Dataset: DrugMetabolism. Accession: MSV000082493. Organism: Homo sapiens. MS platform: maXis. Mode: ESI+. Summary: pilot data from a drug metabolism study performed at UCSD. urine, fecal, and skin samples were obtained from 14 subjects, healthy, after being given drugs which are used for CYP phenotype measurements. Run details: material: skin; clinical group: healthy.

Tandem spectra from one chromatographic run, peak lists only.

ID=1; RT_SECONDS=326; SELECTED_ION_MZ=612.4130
Mass	Relative
612.413	100
283.262	7
609.429	4
610.419	3
609.398	3
186.124	2
610.359	2
609.343	2
609.921	2
89.055	1
411.361	1
601.424	1
355.070	1
609.841	1
553.356	1
275.211	1
608.893	1
117.093	1
449.325	1
177.111	1
206.140	1
563.368	1

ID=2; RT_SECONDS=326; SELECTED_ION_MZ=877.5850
Mass	Relative
877.586	100
873.548	8
875.597	7
873.621	6
874.620	5
874.583	5
875.538	3
875.505	3
337.107	2
874.037	2
875.986	2
309.278	1
846.018	1
133.097	1
836.991	1
227.167	1
559.289	1
177.114	1
365.116	1
482.369	1
601.543	1
875.044	1

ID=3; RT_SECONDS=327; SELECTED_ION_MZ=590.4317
Mass	Relative
587.415	100
137.103	52
175.130	48
108.083	47
588.419	45
233.174	44
117.087	44
204.153	22
166.128	18
291.216	15
115.071	15
157.120	13
99.076	13
87.039	9
262.197	9
146.110	8
367.268	8
195.147	7
411.362	7
176.134	7
101.090	6
309.226	6

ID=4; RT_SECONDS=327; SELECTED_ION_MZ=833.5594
Mass	Relative
833.558	100
829.528	4
830.554	4
831.511	3
831.552	3
830.602	3
173.152	2
309.281	2
115.109	2
117.092	2
124.999	1
829.610	1
819.551	1
327.219	1
830.487	1
175.133	1
178.109	1
830.439	1
375.258	1
409.196	1
337.106	1
515.382	1

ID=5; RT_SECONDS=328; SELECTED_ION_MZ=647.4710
Mass	Relative
647.471	100
337.104	8
645.446	2
644.455	1
644.415	1
338.103	1
645.366	1

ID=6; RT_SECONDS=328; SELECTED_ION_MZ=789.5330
Mass	Relative
789.532	100
786.526	3
785.517	2
787.519	2
310.279	2
475.320	2
133.083	2
775.536	2
337.111	1
149.058	1
507.281	1
786.442	1
481.349	1
716.513	1
255.208	1
227.198	1
101.056	1
365.132	1
517.267	1
770.065	1
621.348	1
769.603	1

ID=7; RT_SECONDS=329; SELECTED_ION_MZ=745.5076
Mass	Relative
745.507	100
743.521	2
743.498	2
742.474	2
731.509	1
117.088	1
742.552	1
309.283	1
741.946	1
743.404	1
263.151	1
310.286	1
742.647	1
741.485	1
411.354	1
426.342	1
325.932	1
233.174	1
451.248	1
725.478	1
742.419	1

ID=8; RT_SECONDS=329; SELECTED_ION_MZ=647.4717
Mass	Relative
647.469	100
337.104	27
645.464	8
644.451	6
645.412	5
644.393	3
645.874	2
221.138	2
309.274	2
285.216	2
177.112	2
111.117	2
585.412	2
167.146	2
504.299	2
527.398	2
639.473	2
643.889	1
201.104	1
392.806	1
312.287	1
283.182	1

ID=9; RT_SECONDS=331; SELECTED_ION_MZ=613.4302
Mass	Relative
613.427	100
611.403	13
611.906	4
610.399	2
610.351	2
133.086	2
610.313	1
372.099	1
373.103	1
205.132	1
299.137	1
355.073	1
295.226	1
267.155	1
385.308	1
371.112	1
587.387	1
473.271	1
165.096	1
317.167	1
155.101	1
423.327	1

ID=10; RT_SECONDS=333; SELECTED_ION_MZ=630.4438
Mass	Relative
186.123	100
215.143	66
117.088	59
175.132	38
244.165	34
157.101	33
81.026	18
273.184	17
233.174	17
99.077	16
447.291	15
563.375	15
389.251	13
157.119	13
505.338	11
627.448	11
302.208	11
621.423	10
115.071	10
331.226	10
206.138	8
425.381	8

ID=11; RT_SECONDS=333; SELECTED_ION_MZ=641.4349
Mass	Relative
641.434	100
639.452	3
325.192	2
117.087	2
337.102	1
503.294	1
244.170	1
638.352	1
639.341	1
638.456	1
177.108	1
638.962	1
638.506	1
186.117	1
89.055	1
622.421	1
563.370	1
389.248	1
639.882	1
175.135	1
215.143	1
291.216	1

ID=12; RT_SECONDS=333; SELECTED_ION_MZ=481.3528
Mass	Relative
481.355	100
464.361	7
479.347	5
478.356	4
478.335	3
207.141	3
133.084	3
366.295	3
167.103	2
465.378	2
477.421	2
174.076	2
189.129	2
276.012	2
131.080	2
115.070	2
169.158	2
263.165	2
427.197	2
179.182	2
197.094	2
450.804	2

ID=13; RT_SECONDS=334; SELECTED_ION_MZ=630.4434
Mass	Relative
186.122	100
215.144	63
117.088	61
244.165	46
175.131	45
157.102	34
81.027	27
389.251	26
273.188	24
621.421	22
233.173	21
447.293	20
115.072	19
505.333	18
302.208	17
99.077	16
563.375	13
331.218	11
101.091	11
627.442	11
425.379	8
255.156	8

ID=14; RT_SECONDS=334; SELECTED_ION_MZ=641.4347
Mass	Relative
641.435	100
639.453	2
325.198	2
273.189	1
215.142	1
133.083	1
389.248	1
117.089	1
638.430	1
638.556	1
337.111	1
390.852	1
638.946	1
505.330	1
137.128	1
305.161	1
503.295	1
630.941	1
564.377	1
177.112	1
186.124	1
447.301	1

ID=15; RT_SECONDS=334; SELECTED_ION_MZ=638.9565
Mass	Relative
637.439	100
635.431	76
175.132	73
117.086	72
186.123	61
244.163	47
637.399	43
637.353	42
638.951	40
325.200	35
337.105	35
505.323	33
273.186	31
636.433	31
635.881	27
630.437	26
157.119	26
87.038	25
389.246	25
215.144	25
233.165	25
636.484	23

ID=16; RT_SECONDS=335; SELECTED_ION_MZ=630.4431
Mass	Relative
186.122	100
215.143	60
244.166	51
175.132	40
117.087	38
447.294	29
157.101	28
115.074	27
185.114	25
627.442	24
81.026	24
563.375	23
273.185	22
389.252	22
233.175	18
425.378	18
505.333	17
302.207	15
331.212	13
313.202	13
621.416	13
630.447	13

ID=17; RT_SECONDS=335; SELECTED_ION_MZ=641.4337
Mass	Relative
641.433	100
639.441	6
325.200	2
337.103	2
503.291	2
638.954	2
621.444	2
639.502	1
630.953	1
638.444	1
117.088	1
487.357	1
630.438	1
302.728	1
639.703	1
89.054	1
375.220	1
465.376	1
615.710	1
177.109	1
638.519	1
210.151	1

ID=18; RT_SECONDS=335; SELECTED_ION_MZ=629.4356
Mass	Relative
185.115	100
186.122	76
215.145	67
115.073	62
117.086	57
214.135	40
157.102	37
627.440	33
389.251	32
244.164	31
273.186	30
629.438	28
175.129	27
243.158	26
233.176	23
81.025	21
156.095	21
272.180	20
505.340	19
563.378	18
101.094	18
447.292	18

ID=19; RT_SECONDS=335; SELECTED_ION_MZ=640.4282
Mass	Relative
640.428	100
325.196	8
637.422	6
337.110	5
273.185	5
186.119	5
637.359	4
638.417	4
487.363	4
503.278	4
621.417	4
637.469	3
465.382	3
185.114	3
638.340	3
637.502	3
638.466	3
389.247	3
133.094	2
166.063	2
115.069	2
485.356	2

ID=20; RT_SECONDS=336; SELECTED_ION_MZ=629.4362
Mass	Relative
185.115	100
115.072	61
214.137	54
81.027	44
186.123	41
117.088	31
243.159	27
627.412	27
175.130	27
156.092	26
627.449	26
215.144	25
626.913	24
99.077	20
626.413	19
157.102	18
233.172	18
273.187	16
173.116	15
272.178	14
387.235	14
389.254	13

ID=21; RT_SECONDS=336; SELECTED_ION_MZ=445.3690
Mass	Relative
443.337	100
445.372	56
427.361	48
409.352	30
428.360	16
381.354	16
287.200	12
219.141	12
429.357	11
173.133	11
201.126	10
245.154	9
83.080	9
149.129	9
107.081	8
205.193	8
269.192	8
231.141	8
315.229	8
111.112	8
191.105	8
169.082	7

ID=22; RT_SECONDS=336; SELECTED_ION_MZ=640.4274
Mass	Relative
640.427	100
337.104	9
325.199	6
637.307	5
637.340	5
637.497	4
637.406	3
638.439	3
115.072	2
638.392	2
173.133	2
199.131	2
221.132	2
317.172	2
215.143	2
468.371	2
219.104	2
574.252	2
185.120	2
455.353	2
529.380	1
638.335	1

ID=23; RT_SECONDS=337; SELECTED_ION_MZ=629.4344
Mass	Relative
185.114	100
626.411	89
115.072	76
214.136	55
627.432	53
626.911	50
243.160	39
117.088	35
186.122	32
272.180	30
289.200	25
387.233	22
175.129	19
81.026	18
621.418	16
215.151	16
445.276	15
157.118	14
173.116	14
233.173	14
99.078	14
619.404	13

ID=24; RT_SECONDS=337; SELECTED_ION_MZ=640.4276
Mass	Relative
640.427	100
325.199	9
337.108	8
637.337	7
637.449	7
638.503	7
638.613	5
638.473	4
638.414	4
638.360	3
638.323	3
139.110	3
177.106	3
175.126	3
465.382	3
638.753	3
215.145	2
115.072	2
375.247	2
447.292	2
487.272	2
405.298	2

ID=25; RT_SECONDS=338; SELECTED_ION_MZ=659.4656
Mass	Relative
117.088	100
233.175	96
657.487	76
657.457	75
659.468	71
175.130	66
186.123	62
215.147	62
656.448	51
244.163	45
157.099	44
273.187	42
643.460	30
81.026	29
133.081	27
656.932	26
371.235	23
447.291	18
389.260	17
87.040	16
331.217	15
99.077	15

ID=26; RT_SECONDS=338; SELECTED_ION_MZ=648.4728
Mass	Relative
337.104	100
175.130	48
117.087	46
278.988	21
645.476	21
137.102	18
108.080	14
233.175	14
645.397	12
204.153	11
338.107	9
166.123	8
409.123	8
146.109	7
115.069	6
646.479	6
99.074	6
291.218	5
299.182	5
227.203	5
335.052	5
309.227	5

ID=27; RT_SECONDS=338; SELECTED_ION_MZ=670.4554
Mass	Relative
670.454	100
667.511	31
667.465	13
668.514	12
668.473	10
407.205	8
365.134	6
667.974	4
667.384	4
291.221	3
325.195	3
206.145	3
155.095	2
447.291	2
668.097	2
373.279	2
666.466	2
175.138	2
233.171	2
667.893	2
213.063	2
271.260	2

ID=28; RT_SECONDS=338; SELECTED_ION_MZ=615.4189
Mass	Relative
613.478	100
613.432	83
612.412	62
229.142	58
612.908	49
200.120	42
87.041	41
203.127	36
117.088	25
317.172	25
417.239	20
595.472	19
133.085	19
81.028	19
291.215	18
108.080	15
175.133	15
521.425	14
475.293	14
115.072	13
459.293	12
599.425	12

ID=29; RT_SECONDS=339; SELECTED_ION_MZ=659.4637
Mass	Relative
117.087	100
186.123	95
175.131	70
215.145	57
233.173	47
157.100	46
273.188	43
244.167	37
505.337	32
659.472	30
657.468	30
81.027	27
656.439	25
291.214	23
656.943	20
302.206	19
643.456	18
101.094	18
621.420	17
447.297	17
389.253	16
563.384	14

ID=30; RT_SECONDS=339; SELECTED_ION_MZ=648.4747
Mass	Relative
337.105	100
117.087	92
175.131	75
233.175	38
204.153	36
166.127	25
137.104	24
108.082	24
115.072	15
645.485	15
99.075	12
146.109	12
157.118	11
262.195	10
291.222	9
646.484	8
644.486	8
195.148	7
483.358	7
278.986	6
645.407	6
159.136	6

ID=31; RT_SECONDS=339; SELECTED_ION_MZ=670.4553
Mass	Relative
670.456	100
667.510	8
667.443	6
668.519	4
668.477	3
233.174	2
273.186	2
215.147	2
117.090	2
668.443	2
365.138	2
325.198	1
175.130	1
163.070	1
244.167	1
447.291	1
331.212	1
667.923	1
668.385	1
651.481	1
297.222	1
157.119	1

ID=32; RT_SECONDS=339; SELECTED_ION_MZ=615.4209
Mass	Relative
613.477	100
615.427	88
613.435	81
612.405	74
200.121	65
81.025	59
87.039	52
229.144	39
117.088	36
258.161	34
359.206	33
612.472	33
203.128	29
319.211	26
597.444	26
175.131	25
261.167	24
612.905	23
599.436	22
137.104	20
447.291	19
317.169	19

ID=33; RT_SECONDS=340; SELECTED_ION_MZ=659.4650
Mass	Relative
186.123	100
215.144	78
117.088	76
244.166	58
175.132	42
273.188	38
157.102	37
233.173	31
81.026	30
302.207	26
447.293	20
157.119	20
621.418	20
99.077	20
389.251	19
505.333	18
563.379	17
448.301	12
115.072	12
291.216	12
206.139	10
657.487	10

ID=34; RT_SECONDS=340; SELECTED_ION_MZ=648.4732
Mass	Relative
175.130	100
117.088	95
108.082	72
337.106	70
137.104	58
233.174	43
204.152	37
291.216	29
166.125	28
87.040	20
99.076	19
157.120	18
115.071	16
262.197	16
195.146	14
645.485	12
425.311	11
176.135	10
646.501	8
309.232	7
118.089	7
146.112	7

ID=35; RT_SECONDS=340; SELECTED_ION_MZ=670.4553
Mass	Relative
670.455	100
667.508	4
186.123	2
668.485	2
667.448	2
175.131	2
667.380	1
117.088	1
667.980	1
668.412	1
215.146	1
365.137	1
659.965	1
667.898	1
505.344	1
667.939	1
273.185	1
244.168	1
311.297	1
366.144	1
383.204	1
621.416	1

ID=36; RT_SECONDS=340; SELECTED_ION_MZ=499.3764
Mass	Relative
499.376	100
497.370	12
496.352	3
497.318	3
381.270	3
165.089	1
439.295	1
497.263	1
96.085	1
440.325	1
497.425	1
479.370	1
245.152	1
149.124	1
261.113	1
267.177	1
313.135	1
163.079	1
273.154	1
461.366	1
147.048	1
291.232	1

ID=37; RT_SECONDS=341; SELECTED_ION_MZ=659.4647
Mass	Relative
186.122	100
215.144	75
117.087	69
244.165	62
175.130	48
157.100	41
273.188	36
81.027	31
233.175	31
302.207	24
447.292	23
389.255	23
563.379	19
505.336	17
621.421	17
99.077	14
313.199	13
657.490	13
331.221	13
302.709	11
115.072	11
206.138	11

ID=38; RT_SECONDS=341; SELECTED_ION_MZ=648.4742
Mass	Relative
175.132	100
233.174	92
337.104	88
117.087	88
108.082	86
137.104	73
204.153	55
166.125	41
262.195	36
115.072	36
157.119	27
291.215	25
99.076	25
195.147	20
87.040	17
645.486	15
338.107	13
146.110	12
367.269	11
425.305	10
118.089	9
176.134	9

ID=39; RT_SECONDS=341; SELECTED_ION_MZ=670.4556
Mass	Relative
670.455	100
668.473	2
667.508	2
667.452	2
244.164	2
215.143	2
667.987	2
186.122	1
273.189	1
365.133	1
175.130	1
389.253	1
505.333	1
447.287	1
659.466	1
666.439	1
117.085	1
99.079	1
621.411	1
331.212	1
563.380	1
206.142	1

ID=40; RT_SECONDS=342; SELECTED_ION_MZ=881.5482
Mass	Relative
881.543	100
227.199	42
879.635	37
877.626	12
878.626	10
228.205	7
177.111	6
419.317	6
878.545	6
133.083	5
863.574	5
864.576	5
879.073	4
559.368	4
165.160	4
445.360	3
453.331	3
175.131	3
879.505	3
463.333	3
621.423	3
337.101	3

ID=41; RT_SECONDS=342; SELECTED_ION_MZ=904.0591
Mass	Relative
904.057	100
227.198	31
901.071	13
901.571	11
901.601	10
900.573	9
445.369	9
228.209	6
893.063	5
900.537	5
133.086	5
902.540	4
427.358	4
177.109	4
221.141	4
235.169	4
899.637	4
311.288	4
461.338	3
495.337	3
595.333	3
423.363	3

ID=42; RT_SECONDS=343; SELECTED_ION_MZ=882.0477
Mass	Relative
882.047	100
879.601	62
227.199	62
878.623	16
879.073	9
878.538	9
880.069	7
175.130	6
445.364	6
864.583	6
499.192	5
621.406	5
287.148	5
133.082	5
337.103	5
863.590	5
880.471	5
508.400	4
441.278	4
177.110	4
683.394	4
877.606	4

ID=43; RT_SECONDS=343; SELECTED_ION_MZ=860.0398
Mass	Relative
860.030	100
227.199	59
857.562	23
228.205	19
857.627	17
857.050	17
856.556	11
133.084	10
89.055	6
857.364	5
221.141	5
593.383	5
845.632	5
395.314	5
441.354	5
157.117	5
401.227	5
857.707	4
855.562	4
233.170	4
855.925	4
311.303	4

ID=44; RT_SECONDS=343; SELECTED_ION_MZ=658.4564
Mass	Relative
186.123	100
185.115	96
214.135	73
215.144	71
115.072	62
117.087	61
175.131	47
244.166	42
233.174	35
273.186	35
157.101	33
447.298	32
655.437	32
243.158	28
81.026	28
156.092	26
387.233	24
99.076	24
656.434	24
389.255	22
445.274	20
505.335	18

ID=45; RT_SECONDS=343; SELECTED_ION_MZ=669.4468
Mass	Relative
669.449	100
666.438	15
667.468	12
666.486	5
666.982	4
273.189	4
667.413	3
665.494	3
81.027	3
445.320	3
175.130	2
101.091	2
145.125	2
133.084	2
177.111	2
667.095	2
447.286	1
233.170	1
665.427	1
446.314	1
506.344	1
89.056	1

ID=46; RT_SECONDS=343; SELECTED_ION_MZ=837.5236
Mass	Relative
835.576	100
837.519	94
835.603	88
227.199	62
834.603	29
833.598	29
820.566	9
577.399	9
835.056	9
228.197	8
243.121	8
834.518	8
819.565	7
463.249	7
481.255	6
117.088	6
777.518	5
367.118	5
834.998	5
233.172	5
834.182	5
333.175	4

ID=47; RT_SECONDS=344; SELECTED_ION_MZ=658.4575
Mass	Relative
185.115	100
655.432	83
655.936	70
115.072	38
186.121	37
117.087	36
214.135	35
215.142	33
243.159	30
244.165	29
656.435	29
156.092	29
387.235	26
157.101	22
175.133	20
273.185	19
272.178	19
656.930	18
99.076	16
561.360	16
503.317	15
301.201	14

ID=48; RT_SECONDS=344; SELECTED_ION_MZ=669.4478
Mass	Relative
669.449	100
666.436	20
667.470	17
667.506	15
667.082	7
665.432	5
325.201	4
117.088	4
459.326	4
366.140	4
215.143	3
460.327	3
667.601	3
87.045	3
143.100	3
667.899	3
243.159	3
115.073	2
445.275	2
326.192	2
461.801	2
214.133	2

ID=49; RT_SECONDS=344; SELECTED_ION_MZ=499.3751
Mass	Relative
499.376	100
459.323	24
460.329	8
497.374	7
497.316	4
261.109	2
496.343	2
173.127	2
349.170	2
497.229	1
133.076	1
443.326	1
481.783	1
405.353	1
459.455	1
164.103	1
179.142	1
129.092	1
149.060	1
211.137	1
287.275	1
154.121	1

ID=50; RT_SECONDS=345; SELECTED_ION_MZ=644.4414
Mass	Relative
641.457	100
87.040	46
200.121	45
175.133	44
642.467	38
117.089	37
229.141	31
641.935	30
81.026	26
115.074	24
233.173	22
203.128	20
641.392	19
333.293	18
133.083	18
147.115	17
258.163	16
287.185	14
291.206	14
333.207	12
133.100	11
317.169	11

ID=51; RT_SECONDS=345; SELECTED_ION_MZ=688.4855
Mass	Relative
117.088	100
186.124	80
685.479	77
244.165	68
215.144	65
175.131	57
273.187	50
157.101	35
686.485	33
563.374	29
389.251	27
233.172	25
679.461	23
81.026	22
235.163	20
302.211	19
685.395	19
99.078	19
127.145	16
293.201	16
487.326	15
291.215	15

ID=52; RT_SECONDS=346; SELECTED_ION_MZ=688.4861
Mass	Relative
117.087	100
215.144	100
186.122	84
175.132	57
273.186	39
244.163	37
447.298	30
157.102	28
81.026	25
685.483	24
99.077	23
331.231	20
505.337	19
233.173	18
302.210	17
389.248	16
621.424	16
686.487	16
563.372	15
487.320	14
679.458	13
685.443	13

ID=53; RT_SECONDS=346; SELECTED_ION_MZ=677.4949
Mass	Relative
365.136	100
117.087	72
337.105	60
175.131	44
233.176	39
166.126	25
262.194	25
204.154	19
108.082	17
291.215	15
115.071	14
366.140	14
674.487	13
675.465	13
146.109	11
157.120	11
338.106	11
79.060	10
195.147	10
320.238	10
137.102	7
262.704	7

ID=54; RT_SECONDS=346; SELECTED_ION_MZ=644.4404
Mass	Relative
200.121	100
641.455	90
87.039	59
203.126	50
642.461	47
229.139	45
258.163	41
117.088	24
186.121	24
81.026	24
115.069	19
133.086	18
175.130	18
641.922	18
503.287	17
108.078	17
261.167	17
291.191	16
475.286	16
145.102	15
215.145	14
287.185	14

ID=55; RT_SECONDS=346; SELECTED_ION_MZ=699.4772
Mass	Relative
699.476	100
697.466	4
696.425	3
117.087	3
696.998	2
696.464	2
337.116	2
81.027	2
697.390	1
697.555	1
459.324	1
302.704	1
233.169	1
689.496	1
695.453	1
244.163	1
273.192	1
695.493	1
157.102	1
175.145	1
361.260	1
565.305	1

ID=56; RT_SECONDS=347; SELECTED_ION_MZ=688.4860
Mass	Relative
186.122	100
117.088	84
244.165	69
175.130	67
215.144	56
273.186	54
157.100	32
621.422	31
389.252	29
233.174	28
563.375	28
99.077	27
81.026	24
302.209	23
447.295	21
505.336	19
685.509	17
679.464	16
331.222	13
686.479	12
685.475	12
101.094	11

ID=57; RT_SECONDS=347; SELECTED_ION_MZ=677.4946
Mass	Relative
175.132	100
117.087	89
233.174	83
365.136	61
204.154	50
137.104	46
108.082	44
166.125	42
262.196	34
291.217	32
115.072	24
337.106	22
157.121	20
99.074	17
87.039	15
675.438	13
176.134	12
407.300	12
366.137	12
195.149	12
118.091	11
674.415	10

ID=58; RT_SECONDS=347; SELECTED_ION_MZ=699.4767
Mass	Relative
699.477	100
697.495	6
186.124	3
696.458	2
697.007	2
696.504	1
244.167	1
697.567	1
696.925	1
117.089	1
206.136	1
447.300	1
233.175	1
561.334	1
696.544	1
175.134	1
157.099	1
389.269	1
679.489	1
302.706	1
101.091	1
323.146	1

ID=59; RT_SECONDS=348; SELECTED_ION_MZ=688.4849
Mass	Relative
186.122	100
215.143	91
117.087	79
244.166	78
273.186	63
175.131	53
157.100	44
389.252	36
233.173	35
447.294	35
563.375	29
505.338	28
679.462	26
81.026	26
302.208	26
621.416	20
99.077	19
686.456	17
331.219	16
101.091	16
291.216	15
206.139	15

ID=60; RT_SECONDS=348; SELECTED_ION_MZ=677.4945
Mass	Relative
117.088	100
175.132	91
233.174	77
108.082	69
204.152	59
137.103	55
365.137	28
291.217	28
115.072	27
166.127	25
195.148	21
262.196	21
337.105	19
87.040	19
101.092	17
157.120	16
349.259	14
367.269	14
425.312	13
99.077	12
159.135	10
674.485	10

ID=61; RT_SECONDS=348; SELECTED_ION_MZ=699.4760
Mass	Relative
699.476	100
696.998	3
697.490	2
273.185	1
696.432	1
186.125	1
175.129	1
215.143	1
447.290	1
389.250	1
688.991	1
233.176	1
696.486	1
561.355	1
688.483	1
157.124	1
697.924	1
505.331	1

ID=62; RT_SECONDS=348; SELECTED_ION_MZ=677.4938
Mass	Relative
175.131	100
233.174	87
117.087	81
108.082	62
137.103	59
204.153	55
166.126	45
262.195	30
291.217	26
365.135	26
115.072	23
157.121	20
99.077	18
101.091	15
195.147	15
87.039	12
425.312	12
367.270	10
337.103	10
159.138	8
366.142	7
309.228	7

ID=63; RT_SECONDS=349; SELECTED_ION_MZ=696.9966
Mass	Relative
695.446	100
697.001	100
186.123	69
215.143	63
117.088	51
175.131	42
273.186	39
244.168	35
389.253	34
302.206	32
81.027	29
621.420	26
693.494	26
694.464	22
694.420	22
505.342	21
694.495	20
679.458	20
688.999	19
243.156	18
227.202	18
693.620	16
